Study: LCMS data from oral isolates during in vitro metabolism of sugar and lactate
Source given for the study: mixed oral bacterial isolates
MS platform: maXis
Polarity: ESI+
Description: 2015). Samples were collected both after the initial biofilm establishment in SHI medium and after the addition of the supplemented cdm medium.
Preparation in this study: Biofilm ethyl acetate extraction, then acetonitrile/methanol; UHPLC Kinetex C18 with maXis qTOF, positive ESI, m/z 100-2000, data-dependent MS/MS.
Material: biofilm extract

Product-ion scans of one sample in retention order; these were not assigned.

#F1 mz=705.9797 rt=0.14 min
[218.9571:9]
[291.0859:5]
[353.1283:8]
[365.8899:13]
[461.9785:10]
[474.7314:6]
[477.9283:6]
[478.0109:7]
[479.7443:9]
[504.0190:6]
[518.0125:8]
[540.0177:14]
[559.0378:9]
[561.9827:7]
[571.9246:9]
[575.7289:6]
[598.1337:7]
[602.0104:7]
[603.0278:7]
[604.0377:7]
[616.9556:11]
[631.9297:6]
[636.3601:11]
[643.7969:13]
[644.0127:100]
[644.0898:9]
[645.0119:23]
[646.0123:10]
[657.9416:7]
[677.9969:7]
[687.0646:11]
[705.9825:15]

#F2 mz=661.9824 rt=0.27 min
[112.8961:3]
[148.1945:4]
[154.0242:3]
[182.9057:3]
[196.8795:3]
[262.9134:4]
[306.8647:4]
[319.0042:3]
[322.8368:3]
[328.8506:4]
[332.8035:4]
[338.8138:3]
[370.8130:3]
[378.8078:4]
[400.7900:4]
[402.8326:4]
[440.7621:3]
[454.8788:4]
[457.8422:4]
[462.7647:3]
[464.7668:3]
[496.7396:4]
[512.6830:3]
[514.6948:3]
[530.6694:3]
[539.7165:3]
[556.6962:6]
[564.7407:3]
[588.6767:4]
[598.5858:3]
[600.7594:3]
[618.7753:3]
[652.5980:3]
[653.3399:3]
[659.9845:100]
[661.9877:25]

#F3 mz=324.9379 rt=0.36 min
[115.9556:21]
[116.9578:17]
[118.9216:11]
[118.9420:15]
[133.9635:37]
[134.9629:12]
[136.9277:23]
[142.9456:17]
[151.9775:11]
[160.9837:11]
[161.9638:14]
[170.9160:19]
[177.9883:35]
[178.9944:11]
[179.9676:21]
[186.9806:13]
[188.9845:10]
[190.9806:13]
[204.0218:13]
[205.9863:100]
[206.0394:15]
[206.9894:13]
[217.9904:21]
[225.0146:13]
[227.9470:14]
[228.9786:13]
[232.9830:17]
[233.9795:20]
[234.9010:12]
[244.9614:12]
[247.2543:12]
[249.9498:12]
[251.9675:15]
[252.9174:17]
[285.2765:25]
[323.2088:11]

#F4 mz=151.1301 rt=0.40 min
[100.9898:3]
[106.0682:4]
[108.0781:3]
[110.0339:4]
[110.0589:3]
[110.9741:10]
[118.0635:3]
[119.0193:9]
[120.0779:14]
[120.9626:2]
[121.0940:5]
[121.9123:2]
[122.0996:4]
[125.0126:3]
[128.0227:8]
[128.9899:4]
[130.0127:3]
[132.0014:3]
[133.0025:4]
[134.0950:43]
[134.9398:3]
[134.9953:4]
[135.0277:4]
[135.1035:100]
[136.1062:14]
[136.9295:3]
[137.1287:5]
[147.0001:4]
[151.1303:18]

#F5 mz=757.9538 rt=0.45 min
[121.0633:16]
[122.0706:9]
[138.0908:24]
[139.0911:12]
[197.1307:9]
[350.9510:12]
[353.9587:8]
[389.8139:11]
[404.8364:10]
[420.8817:8]
[422.4354:6]
[456.9826:10]
[467.4869:15]
[484.9453:7]
[493.4186:16]
[541.0074:9]
[558.0082:11]
[569.8930:9]
[579.8666:9]
[588.7955:12]
[622.0285:100]
[622.7623:8]
[623.0297:25]
[624.0393:7]
[645.9949:6]
[648.7598:7]
[666.8801:12]
[688.8755:9]

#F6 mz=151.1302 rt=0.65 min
[104.0589:5]
[107.0716:5]
[110.0068:4]
[118.0625:3]
[120.0806:15]
[121.0831:4]
[121.9277:4]
[122.0222:5]
[128.9846:4]
[129.0162:5]
[132.0013:4]
[132.0815:5]
[133.0094:5]
[134.0236:4]
[134.0958:48]
[135.1032:100]
[136.1082:30]
[136.9297:6]
[137.1008:4]
[142.0382:8]
[146.9929:7]
[148.1084:4]
[149.1166:5]
[151.1292:34]

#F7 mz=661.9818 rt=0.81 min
[123.1195:7]
[192.0668:6]
[327.2216:10]
[336.8167:7]
[340.8465:7]
[345.8433:13]
[362.9756:16]
[392.8849:5]
[396.8476:9]
[413.3824:12]
[431.3287:11]
[484.8490:8]
[486.8537:8]
[491.1711:8]
[498.8135:7]
[501.9789:9]
[505.8209:11]
[529.8448:7]
[534.9191:9]
[535.0618:7]
[540.9011:14]
[541.1557:7]
[553.2178:11]
[557.9980:6]
[559.2963:13]
[578.9996:7]
[579.4498:7]
[597.8463:6]
[622.0294:8]
[622.8121:10]
[643.0242:12]
[646.1115:10]
[659.9821:100]

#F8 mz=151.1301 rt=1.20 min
[91.0522:9]
[93.0712:4]
[94.0627:3]
[110.9751:3]
[112.9781:3]
[120.0123:4]
[120.0801:8]
[120.1628:2]
[132.0026:6]
[134.0948:35]
[134.9398:3]
[134.9979:4]
[135.1033:100]
[135.9868:3]
[136.1060:8]
[136.9315:3]
[136.9819:2]
[137.1054:3]
[137.8732:2]
[137.9031:2]
[148.1049:4]
[148.9805:4]
[151.1302:32]

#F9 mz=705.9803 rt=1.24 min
[215.0550:8]
[270.8299:5]
[358.9750:9]
[387.9105:5]
[392.3919:11]
[420.9061:4]
[432.8924:6]
[443.8428:7]
[455.9833:6]
[460.9349:7]
[486.0415:8]
[498.8800:6]
[500.8067:8]
[502.0055:12]
[518.2998:5]
[522.8588:5]
[537.9935:10]
[554.3839:6]
[561.9775:4]
[583.4183:5]
[602.0248:7]
[602.1360:7]
[603.0056:8]
[622.0107:5]
[622.0195:8]
[623.0205:9]
[633.4310:9]
[644.0115:100]
[645.0129:15]
[663.3589:7]
[665.9655:7]
[681.1143:6]
[698.0206:5]
[703.1198:5]
[703.9749:6]
[705.9731:26]

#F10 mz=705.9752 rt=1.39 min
[142.0239:14]
[302.8765:12]
[372.8741:11]
[373.9778:14]
[393.9666:10]
[436.4276:9]
[447.9235:13]
[461.8969:9]
[465.8748:11]
[475.4903:13]
[519.0161:10]
[526.2776:12]
[528.7780:11]
[531.7477:6]
[551.9780:7]
[557.8147:11]
[561.0863:11]
[562.0060:11]
[579.8235:14]
[582.0061:9]
[588.9212:7]
[597.9825:16]
[599.9406:7]
[602.0283:12]
[605.2462:13]
[609.1793:7]
[620.8517:14]
[622.0258:8]
[622.0772:12]
[632.5298:12]
[644.0107:100]
[645.0307:16]
[646.0073:10]
[647.0173:10]
[652.8978:12]
[705.9758:18]

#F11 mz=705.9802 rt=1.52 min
[298.9374:10]
[330.8713:9]
[334.1739:11]
[360.9990:13]
[413.9977:11]
[429.7718:10]
[496.9888:9]
[517.9929:11]
[518.9753:8]
[523.5463:7]
[553.5595:11]
[569.8847:10]
[582.0204:8]
[602.0128:13]
[603.0162:8]
[608.5703:11]
[617.8651:10]
[622.0325:7]
[622.9312:9]
[625.4124:12]
[626.0297:11]
[643.6299:7]
[644.0058:100]
[644.2410:7]
[645.0226:17]
[646.0456:11]
[646.7641:6]
[657.9572:9]
[657.9930:6]
[658.8458:9]
[660.7578:7]
[664.7900:15]
[674.5703:13]
[676.2150:7]
[680.6315:13]
[685.9848:6]

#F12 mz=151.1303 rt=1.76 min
[99.0057:4]
[106.0006:5]
[117.0570:6]
[119.0702:7]
[120.0790:16]
[121.0810:5]
[128.0123:3]
[128.9801:4]
[132.0047:9]
[134.0956:43]
[134.9399:12]
[134.9977:6]
[135.1033:100]
[136.1042:10]
[148.1098:3]
[151.1310:42]
